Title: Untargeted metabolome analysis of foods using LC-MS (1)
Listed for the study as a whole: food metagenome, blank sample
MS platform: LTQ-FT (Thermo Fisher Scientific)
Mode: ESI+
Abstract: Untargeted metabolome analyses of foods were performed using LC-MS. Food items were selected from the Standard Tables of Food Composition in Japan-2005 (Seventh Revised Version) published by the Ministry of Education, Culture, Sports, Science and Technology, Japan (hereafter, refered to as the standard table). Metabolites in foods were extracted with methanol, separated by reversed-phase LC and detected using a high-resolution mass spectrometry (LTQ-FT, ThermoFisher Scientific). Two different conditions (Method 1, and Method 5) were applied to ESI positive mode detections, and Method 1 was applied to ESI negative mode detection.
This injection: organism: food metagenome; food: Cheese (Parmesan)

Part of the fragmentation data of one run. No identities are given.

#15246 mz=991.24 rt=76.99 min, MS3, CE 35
strong (>30%): 706.316 854.795 855.412 884.330 923.887 951.574 973.496
medium (5-30%): 454.723 623.117 663.309 688.272 691.900 749.255 766.674 770.603 776.622 822.118 841.995 846.484 875.139 909.892 929.014

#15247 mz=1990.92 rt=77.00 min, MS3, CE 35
strong (>30%): 1945.760 1949.154 1965.454 1968.622 1977.632 1981.721
medium (5-30%): 1793.995 1797.390 1873.821 1917.671 1932.837 1954.347 1961.627 1963.283 1966.132 1969.512 1972.744 1979.666 1985.000 1986.521 1988.647 1990.933

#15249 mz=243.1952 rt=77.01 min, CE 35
strong (>30%): 207.115 224.993
medium (5-30%): 189.136
weak (<5%): 127.061

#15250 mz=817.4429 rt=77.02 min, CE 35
strong (>30%): 737.391 781.720 799.484 800.702 805.333
medium (5-30%): 368.332 399.130 428.397 490.311 492.894 597.218 631.365 645.644 663.732 685.683 689.342 699.536 730.684 745.483 755.677 759.547 773.559

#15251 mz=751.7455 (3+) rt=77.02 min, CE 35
strong (>30%): 991.252 1937.776 1971.354 1991.978
medium (5-30%): 855.146 923.592 1093.117 1915.059 1919.991 1921.229 1945.484 1953.453 1955.344 1961.309 1965.512 1968.475 1973.255 1975.909 1981.467 1987.910 1991.343 1997.799

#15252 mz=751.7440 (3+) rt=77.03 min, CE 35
strong (>30%): 991.066 1964.291 1967.599 1972.615 1985.432 1986.410 1989.707 1993.245
medium (5-30%): 1831.221 1833.051 1897.231 1913.780 1915.890 1927.382 1979.150 1980.123 1982.541 1983.687 1994.778 1996.075 1997.710 1998.680

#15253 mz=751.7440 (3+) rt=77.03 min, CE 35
strong (>30%): 991.328 1971.412 1988.472 1991.004
medium (5-30%): 649.952 923.958 992.208 1891.790 1900.290 1917.365 1919.431 1949.241 1949.870 1952.906 1958.869 1963.444 1983.657 1989.200 1991.623 1992.666 1993.396 1994.495

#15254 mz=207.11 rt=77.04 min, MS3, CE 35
strong (>30%): 189.057
medium (5-30%): 133.035 161.113
weak (<5%): 109.159

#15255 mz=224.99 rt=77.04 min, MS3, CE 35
strong (>30%): 207.138
medium (5-30%): 109.209 125.011 164.972 189.206
weak (<5%): 126.708

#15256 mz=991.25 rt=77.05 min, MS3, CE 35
strong (>30%): 855.012 923.802 951.663
medium (5-30%): 648.900 670.720 684.074 705.897 758.274 766.187 770.856 774.007 779.456 785.500 787.345 788.096 804.752 823.692 846.326 884.498 901.404 909.770 952.587

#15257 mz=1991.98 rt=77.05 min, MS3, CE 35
strong (>30%): 1940.864 1941.739 1948.689 1960.350
medium (5-30%): 1813.207 1853.327 1894.973 1897.112 1927.829 1937.072 1940.233 1943.720 1951.561 1953.430 1958.471 1966.041 1967.134 1970.741 1974.741 1979.344 1984.387 1987.626

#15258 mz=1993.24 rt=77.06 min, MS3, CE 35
strong (>30%): 1974.692
medium (5-30%): 1812.356 1887.037 1901.529 1914.396 1915.741 1934.577 1938.663 1940.329 1949.083 1955.906 1957.487 1960.575 1964.789 1966.793 1970.720 1971.477 1973.780 1978.844 1980.339 1983.708 1985.812
